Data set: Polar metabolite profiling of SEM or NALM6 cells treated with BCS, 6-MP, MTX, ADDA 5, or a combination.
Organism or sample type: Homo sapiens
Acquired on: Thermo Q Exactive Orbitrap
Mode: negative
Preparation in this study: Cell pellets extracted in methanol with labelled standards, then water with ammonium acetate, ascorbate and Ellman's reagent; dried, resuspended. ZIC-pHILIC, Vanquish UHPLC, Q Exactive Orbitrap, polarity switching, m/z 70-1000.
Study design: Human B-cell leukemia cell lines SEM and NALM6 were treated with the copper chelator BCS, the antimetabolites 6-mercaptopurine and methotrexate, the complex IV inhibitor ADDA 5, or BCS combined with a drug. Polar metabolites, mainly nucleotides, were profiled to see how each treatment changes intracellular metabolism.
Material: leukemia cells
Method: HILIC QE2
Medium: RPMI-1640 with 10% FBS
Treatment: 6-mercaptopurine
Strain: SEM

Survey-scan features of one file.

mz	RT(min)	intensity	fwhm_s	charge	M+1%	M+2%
198.015	6.61	6.8e5	15	-	-	-
120.058	6.61	2.8e5	13	-	-	-
246.023	6.63	8.2e5	3	-	-	-
154.016	6.63	7.4e5	16	-	-	-
212.076	6.63	6.3e5	18	-	-	-
143.109	6.63	2.0e5	22	-	-	-
309.984	6.65	2.4e5	7	-	-	-
364.062	6.65	1.6e5	6	-	-	-
111.010	6.66	2.3e6	6	-	-	-
272.002	6.66	2.2e6	3	1	13	-
233.030	6.66	2.0e6	3	-	-	-
87.009	6.66	1.2e6	4	-	-	-
85.029	6.66	9.9e5	4	-	-	-
350.975	6.66	9.8e5	3	-	-	-
190.037	6.66	9.7e5	4	-	-	-
101.025	6.66	7.8e5	4	-	-	-
136.042	6.66	7.2e5	28	-	-	-
380.986	6.66	6.5e5	6	-	-	-
102.020	6.66	5.5e5	4	-	-	-
83.014	6.66	5.5e5	4	-	-	-
71.014	6.66	5.2e5	4	-	-	-
98.025	6.66	3.9e5	4	-	-	-
110.026	6.66	3.9e5	28	-	-	-
122.026	6.66	3.6e5	12	-	-	-
167.006	6.66	3.6e5	13	-	-	-
94.981	6.66	2.9e5	4	-	-	-
121.031	6.66	2.9e5	24	-	-	-
130.016	6.66	2.7e5	4	-	-	-
88.004	6.66	2.6e5	6	-	-	-
115.005	6.66	2.4e5	4	-	-	-
74.025	6.66	2.1e5	6	-	-	-
319.003	6.66	1.9e5	3	-	-	-
207.052	6.66	1.9e5	6	-	-	-
172.026	6.66	1.7e5	7	-	-	-
394.987	6.68	6.3e5	7	-	-	-
394.756	6.68	2.6e5	7	-	-	-
106.042	6.68	6.9e5	6	-	-	-
246.023	6.71	9.6e5	4	-	-	-
255.233	6.71	5.4e5	9	-	-	-
283.264	6.71	3.4e5	7	-	-	-
92.025	6.73	2.2e5	15	-	-	-
260.993	6.76	1.2e6	4	-	-	-
391.033	6.78	2.7e6	3	-	-	-
555.021	6.78	2.4e6	3	1	22	-
335.017	6.78	2.3e6	3	-	-	-
351.012	6.78	1.2e6	3	-	-	-
379.978	6.78	6.6e5	12	-	-	-
380.986	6.78	6.1e5	3	-	-	-
316.040	6.78	5.1e5	12	-	-	-
625.951	6.78	3.8e5	6	-	-	-
416.947	6.78	3.2e5	6	1	15	-
593.978	6.78	3.2e5	6	-	-	-
395.169	6.78	2.5e5	12	-	-	-
384.975	6.78	2.3e5	3	-	-	-
410.046	6.78	1.9e5	3	-	-	-
226.997	6.78	4.9e5	3	-	-	-
383.047	6.78	3.9e5	3	-	-	-
335.017	6.83	2.5e6	6	-	-	-
426.937	6.83	5.6e5	7	-	-	-
270.042	6.83	5.0e5	12	-	-	-
553.004	6.83	3.1e5	13	-	-	-
395.172	6.83	2.4e5	12	-	-	-
394.764	6.83	1.8e5	3	-	-	-
391.033	6.83	2.4e6	9	-	-	-
260.993	6.83	1.0e6	4	-	-	-
247.011	6.85	1.7e5	14	-	-	-
233.031	6.86	1.1e6	6	1	9	-
246.023	6.86	9.4e5	9	-	-	-
124.000	6.86	8.4e5	6	-	-	-
83.025	6.86	7.9e5	21	-	-	-
272.002	6.86	7.5e5	4	-	-	-
109.042	6.86	6.0e5	19	-	-	-
190.037	6.86	5.8e5	9	-	-	-
177.041	6.86	5.0e5	13	-	-	-
106.997	6.86	3.9e5	9	-	-	-
226.997	6.86	3.6e5	4	-	-	-
383.047	6.86	3.1e5	6	-	-	-
117.021	6.86	2.5e5	13	-	-	-
91.030	6.86	2.2e5	9	-	-	-
120.058	6.88	2.1e5	7	-	-	-
130.042	6.91	3.1e5	6	-	-	-
394.993	6.92	5.9e5	4	-	-	-
366.987	6.92	2.8e5	12	-	-	-
351.012	6.93	1.4e6	3	-	-	-
537.009	6.93	9.2e5	13	1	27	-
382.966	6.93	6.5e5	10	-	-	-
336.020	6.93	3.5e5	10	1	11	-
458.903	6.93	2.4e5	6	-	-	-
373.022	6.93	2.1e5	13	-	-	-
295.885	6.93	2.0e5	9	-	-	-
289.037	6.93	1.7e5	10	-	-	-
390.049	6.95	2.1e5	10	-	-	-
233.031	6.95	9.7e5	3	-	-	-
272.002	6.95	6.8e5	3	-	-	-
88.004	6.95	2.8e5	4	-	-	-
209.031	6.95	1.8e5	13	-	-	-
726.996	7.00	2.3e6	6	1	27	15
276.987	7.00	2.0e6	3	1	10	-
124.000	7.00	1.2e6	13	1	7	-
246.023	7.00	1.2e6	3	-	-	-
187.023	7.00	1.2e6	12	1	10	-
791.944	7.00	6.7e5	6	1	55	14
261.010	7.00	4.9e5	3	-	-	-
132.058	7.00	3.8e5	13	-	-	-
130.042	7.00	2.9e5	12	-	-	-
352.015	7.00	2.5e5	3	-	-	-
780.951	7.00	2.5e5	12	1	32	-
218.029	7.00	2.4e5	12	-	-	-
216.031	7.00	2.3e5	4	-	-	-
131.038	7.00	2.3e5	12	-	-	-
192.031	7.00	2.3e5	13	-	-	-
378.970	7.00	2.2e5	3	-	-	-
120.058	7.00	2.2e5	13	-	-	-
395.170	7.00	2.0e5	4	-	-	-
171.069	7.00	2.0e5	13	-	-	-
203.018	7.00	1.9e5	4	-	-	-
108.005	7.00	1.8e5	12	-	-	-
98.743	7.00	1.8e5	13	-	-	-
153.992	7.00	1.8e5	6	-	-	-
154.964	7.00	1.8e5	4	-	-	-
297.883	7.00	1.7e5	3	-	-	-
288.034	7.00	1.7e5	3	-	-	-
233.031	7.05	4.2e5	5	-	-	-
246.023	7.08	9.4e5	3	1	13	-
106.042	7.08	5.8e5	6	-	-	-
83.025	7.08	2.4e5	8	-	-	-
295.885	7.08	2.2e5	7	-	-	-
458.903	7.08	2.0e5	6	-	-	-
373.022	7.08	1.8e5	7	-	-	-
390.049	7.08	1.8e5	9	-	-	-
233.031	7.10	4.9e5	3	-	-	-
226.997	7.10	3.8e5	6	-	-	-
812.923	7.10	2.4e5	18	1	32	-
382.965	7.13	7.9e5	3	-	-	-
116.073	7.13	5.0e5	12	-	-	-
122.087	7.13	4.7e5	14	-	-	-
165.042	7.13	4.4e5	15	-	-	-
201.026	7.13	2.6e5	24	-	-	-
261.010	7.13	2.3e5	3	-	-	-
297.883	7.13	1.7e5	7	-	-	-
175.026	7.15	7.2e5	9	-	-	-
233.031	7.15	6.0e5	4	-	-	-
260.991	7.17	2.8e6	3	1	11	8
276.988	7.17	2.2e6	3	1	5	9
245.972	7.17	2.2e6	3	1	7	-
277.944	7.17	1.7e6	2	-	-	-
426.938	7.17	1.6e6	3	1	15	12
303.975	7.17	1.3e6	3	-	-	-
330.047	7.17	1.2e6	3	-	-	-
273.977	7.17	1.2e6	3	-	-	-
275.980	7.17	1.1e6	3	-	-	-
409.043	7.17	9.9e5	2	1	12	-
350.976	7.17	9.2e5	2	-	-	-
274.000	7.17	7.3e5	3	-	-	-
410.960	7.17	7.2e5	3	-	-	-
625.951	7.17	6.4e5	3	1	22	-
641.945	7.17	6.3e5	3	-	-	-
261.980	7.17	5.9e5	3	-	-	-
260.981	7.17	4.9e5	3	-	-	-
586.993	7.17	4.7e5	3	1	27	-
274.057	7.17	4.5e5	2	-	-	-
232.974	7.17	4.2e5	3	-	-	-
394.759	7.17	4.2e5	4	-	-	-
321.001	7.17	4.1e5	3	-	-	-
416.947	7.17	4.1e5	6	1	19	-
321.985	7.17	4.1e5	5	-	-	-
261.966	7.17	3.8e5	3	-	-	-
233.982	7.17	3.5e5	3	-	-	-
408.059	7.17	3.4e5	3	-	-	-
332.063	7.17	3.2e5	3	-	-	-
242.982	7.17	3.0e5	3	-	-	-
365.976	7.17	2.7e5	3	-	-	-
280.058	7.17	2.6e5	3	-	-	-
302.052	7.17	2.5e5	3	-	-	-
395.168	7.17	2.5e5	3	-	-	-
408.047	7.17	2.1e5	3	-	-	-
320.063	7.17	2.1e5	3	-	-	-
364.053	7.17	1.9e5	3	-	-	-
398.956	7.17	1.9e5	3	-	-	-
345.059	7.17	1.9e5	3	-	-	-
227.006	7.17	1.9e5	3	-	-	-
436.045	7.17	1.7e5	5	-	-	-
355.052	7.20	7.5e5	3	1	11	-
337.042	7.20	3.3e5	5	-	-	-
226.997	7.20	3.1e5	3	-	-	-
365.036	7.20	2.8e5	3	-	-	-
245.972	7.25	5.0e5	3	-	-	-
303.975	7.25	4.2e5	4	-	-	-
277.944	7.25	3.9e5	4	-	-	-
273.976	7.25	3.5e5	9	-	-	-
410.960	7.25	2.2e5	4	-	-	-
321.985	7.25	1.8e5	6	-	-	-
330.047	7.25	1.7e5	4	-	-	-
75.009	7.25	1.9e6	6	-	-	-
350.976	7.25	5.2e5	9	-	-	-
261.981	7.25	1.9e5	9	-	-	-
138.003	7.28	2.5e6	10	-	-	-
382.965	7.28	2.4e6	3	1	12	11
158.015	7.28	1.7e6	6	-	-	-
169.993	7.28	1.5e6	10	-	-	-
245.016	7.28	1.4e6	3	-	-	-
362.042	7.28	1.4e6	3	-	-	-
351.012	7.28	1.2e6	8	1	19	-
246.031	7.28	1.2e6	3	-	-	-
291.053	7.28	1.2e6	3	-	-	-
335.043	7.28	1.1e6	3	-	-	-
378.988	7.28	9.9e5	7	1	20	-
555.021	7.28	9.5e5	3	1	20	46
217.036	7.28	8.8e5	9	-	-	-
465.069	7.28	8.6e5	3	-	-	-
269.039	7.28	7.5e5	4	-	-	-
505.002	7.28	7.2e5	3	1	20	-
377.054	7.28	6.8e5	3	-	-	-
235.046	7.28	6.5e5	3	-	-	-
133.042	7.28	6.3e5	10	-	-	-
203.021	7.28	6.1e5	7	-	-	-
120.071	7.28	5.4e5	9	-	-	-
393.049	7.28	5.1e5	3	-	-	-
277.057	7.28	4.7e5	7	-	-	-
571.016	7.28	4.1e5	7	-	-	-
261.042	7.28	3.9e5	5	-	-	-
122.008	7.28	3.7e5	10	-	-	-
379.069	7.28	3.5e5	6	-	-	-
246.023	7.28	3.5e5	7	-	-	-
436.046	7.28	3.4e5	3	-	-	-
261.010	7.28	3.3e5	9	-	-	-
381.050	7.28	3.1e5	5	-	-	-
213.089	7.28	3.1e5	7	-	-	-
419.064	7.28	3.0e5	7	-	-	-
348.030	7.28	2.9e5	7	-	-	-
362.054	7.28	2.6e5	4	-	-	-
286.057	7.28	2.6e5	8	-	-	-
389.053	7.28	2.6e5	10	-	-	-
345.028	7.28	2.5e5	9	-	-	-
136.053	7.28	2.4e5	4	-	-	-
126.987	7.28	2.3e5	10	-	-	-
150.069	7.28	2.3e5	6	-	-	-
334.048	7.28	2.3e5	3	-	-	-
368.993	7.28	2.2e5	7	-	-	-
300.073	7.28	2.2e5	12	-	-	-
437.075	7.28	2.2e5	7	-	-	-
301.038	7.28	2.1e5	7	-	-	-
112.014	7.28	2.0e5	9	-	-	-
202.073	7.28	2.0e5	6	-	-	-
286.920	7.28	1.9e5	9	-	-	-
315.073	7.28	1.8e5	8	-	-	-
166.016	7.28	1.8e5	6	-	-	-
464.073	7.28	1.8e5	12	-	-	-
349.014	7.28	1.7e5	4	-	-	-
276.044	7.28	1.7e5	10	-	-	-
311.089	7.28	1.7e5	9	-	-	-
379.978	7.28	1.7e5	4	-	-	-
147.031	7.30	2.4e6	6	-	-	-
119.036	7.30	2.3e6	6	-	-	-
114.057	7.30	2.2e6	9	-	-	-
89.024	7.30	2.0e6	6	-	-	-
138.987	7.30	1.9e6	10	-	-	-
163.026	7.30	1.7e6	6	-	-	-
152.990	7.30	1.4e6	9	-	-	-
128.037	7.30	1.4e6	9	-	-	-
146.047	7.30	1.0e6	6	-	-	-
207.052	7.30	8.0e5	7	-	-	-
190.037	7.30	6.5e5	6	-	-	-
177.042	7.30	6.0e5	6	-	-	-
155.011	7.30	4.1e5	6	-	-	-
155.047	7.30	3.7e5	9	-	-	-
122.992	7.30	3.2e5	12	-	-	-
162.042	7.30	2.7e5	9	-	-	-
203.057	7.30	2.1e5	6	-	-	-
307.989	7.33	2.0e6	4	-	-	-
291.008	7.33	1.9e6	7	1	21	-
367.990	7.33	1.7e6	7	-	-	-
275.041	7.33	1.6e6	7	-	-	-
366.996	7.33	1.6e6	7	-	-	-
790.941	7.33	1.5e6	6	-	-	-
308.981	7.33	1.4e6	4	1	11	-
276.987	7.33	1.2e6	4	1	11	-
229.987	7.33	1.2e6	4	-	-	-
247.046	7.33	1.1e6	7	-	-	-
397.964	7.33	1.1e6	9	1	11	-
293.051	7.33	9.4e5	8	-	-	-
142.016	7.33	9.4e5	9	-	-	-
233.031	7.33	9.4e5	6	-	-	-
260.993	7.33	8.8e5	4	1	13	-
452.041	7.33	8.4e5	7	-	-	-
151.053	7.33	8.4e5	9	-	-	-
287.041	7.33	7.7e5	4	1	13	15
333.047	7.33	7.6e5	7	-	-	-
123.058	7.33	7.5e5	9	-	-	-
364.967	7.33	7.4e5	7	-	-	-
256.047	7.33	6.8e5	7	-	-	-
161.010	7.33	5.9e5	9	-	-	-
274.057	7.33	5.6e5	8	-	-	-
342.094	7.33	5.4e5	7	-	-	-
439.046	7.33	5.2e5	7	-	-	-
127.005	7.33	5.1e5	9	-	-	-
394.938	7.33	4.6e5	4	-	-	-
303.084	7.33	4.2e5	5	-	-	-
385.089	7.33	4.1e5	7	-	-	-
447.059	7.33	4.0e5	7	-	-	-
394.992	7.33	4.0e5	9	-	-	-
322.997	7.33	4.0e5	4	-	-	-
167.006	7.33	3.7e5	9	-	-	-
313.104	7.33	3.6e5	7	-	-	-
255.062	7.33	3.6e5	4	-	-	-
183.078	7.33	3.4e5	9	-	-	-
413.084	7.33	3.4e5	4	-	-	-
284.041	7.33	3.4e5	9	-	-	-
269.078	7.33	3.2e5	7	-	-	-
513.046	7.33	3.1e5	7	-	-	-
273.073	7.33	3.0e5	7	-	-	-
305.051	7.33	2.9e5	4	-	-	-
432.061	7.33	2.7e5	9	-	-	-
423.998	7.33	2.7e5	7	-	-	-
91.249	7.33	2.7e5	7	-	-	-
169.015	7.33	2.6e5	9	-	-	-
174.042	7.33	2.6e5	9	-	-	-
774.964	7.33	2.5e5	7	-	-	-
259.046	7.33	2.4e5	8	-	-	-
185.970	7.33	2.3e5	10	-	-	-
359.110	7.33	2.2e5	7	-	-	-
507.018	7.33	2.2e5	7	-	-	-
380.986	7.33	2.1e5	9	-	-	-
168.985	7.33	2.1e5	10	-	-	-
126.021	7.33	2.1e5	9	-	-	-
285.034	7.33	2.1e5	7	-	-	-
353.008	7.33	2.0e5	10	-	-	-
351.960	7.33	2.0e5	7	-	-	-
433.079	7.33	2.0e5	9	-	-	-
523.075	7.33	2.0e5	7	-	-	-
457.056	7.33	1.9e5	5	-	-	-
229.083	7.33	1.8e5	6	-	-	-
227.068	7.33	1.8e5	4	-	-	-
368.982	7.33	1.8e5	7	-	-	-
137.026	7.33	1.8e5	9	-	-	-
271.057	7.33	1.8e5	7	-	-	-
395.000	7.33	1.8e5	10	-	-	-
377.034	7.33	1.7e5	7	-	-	-
301.068	7.33	1.7e5	4	-	-	-
386.973	7.33	1.7e5	7	-	-	-
124.000	7.35	2.7e6	9	-	-	-
138.021	7.35	2.5e6	12	1	8	-
518.963	7.35	2.4e6	4	1	28	11
231.051	7.35	2.3e6	4	1	9	-
172.026	7.35	2.2e6	9	-	-	-
153.021	7.35	2.0e6	9	-	-	-
230.011	7.35	1.9e6	5	1	10	7
275.021	7.35	1.8e6	4	1	9	-
493.064	7.35	1.6e6	4	1	22	-
165.068	7.35	1.5e6	9	-	-	-
175.026	7.35	1.2e6	9	-	-	-
361.022	7.35	1.0e6	4	-	-	-
153.068	7.35	8.7e5	9	-	-	-
140.000	7.35	8.4e5	9	-	-	-
593.959	7.35	8.2e5	4	-	-	-
298.003	7.35	8.1e5	7	-	-	-
109.042	7.35	8.0e5	13	-	-	-
241.021	7.35	7.8e5	7	-	-	-
201.982	7.35	7.1e5	7	-	-	-
201.041	7.35	6.9e5	9	-	-	-
152.997	7.35	6.3e5	6	-	-	-
125.026	7.35	5.9e5	9	-	-	-
135.058	7.35	5.9e5	9	-	-	-
432.098	7.35	5.8e5	7	1	23	-
121.042	7.35	5.6e5	9	-	-	-
307.067	7.35	5.4e5	5	1	16	-
291.036	7.35	5.3e5	7	-	-	-
381.970	7.35	5.3e5	4	-	-	-
199.026	7.35	5.1e5	9	-	-	-
150.003	7.35	5.0e5	7	-	-	-
288.975	7.35	4.8e5	6	-	-	-
187.026	7.35	4.6e5	9	-	-	-
274.025	7.35	4.5e5	4	-	-	-
302.052	7.35	4.3e5	7	-	-	-
407.064	7.35	4.2e5	6	-	-	-
273.062	7.35	4.2e5	9	-	-	-
123.016	7.35	4.1e5	9	-	-	-
319.048	7.35	4.1e5	4	-	-	-
192.052	7.35	4.1e5	9	-	-	-
373.022	7.35	4.1e5	7	-	-	-
245.031	7.35	4.0e5	4	-	-	-
492.067	7.35	4.0e5	9	-	-	-
289.057	7.35	3.7e5	4	-	-	-
347.044	7.35	3.1e5	9	-	-	-
263.041	7.35	3.1e5	4	-	-	-
140.037	7.35	3.0e5	9	-	-	-
108.005	7.35	2.9e5	9	-	-	-
171.042	7.35	2.8e5	7	-	-	-
390.049	7.35	2.7e5	4	-	-	-
257.031	7.35	2.6e5	7	-	-	-
319.067	7.35	2.6e5	8	-	-	-
317.052	7.35	2.6e5	7	-	-	-
380.055	7.35	2.6e5	8	-	-	-
159.031	7.35	2.4e5	9	-	-	-
360.026	7.35	2.3e5	7	-	-	-
417.048	7.35	2.2e5	6	-	-	-
187.099	7.35	2.2e5	9	-	-	-
192.031	7.35	2.2e5	10	-	-	-
123.010	7.35	2.2e5	9	-	-	-
113.037	7.35	2.1e5	9	-	-	-
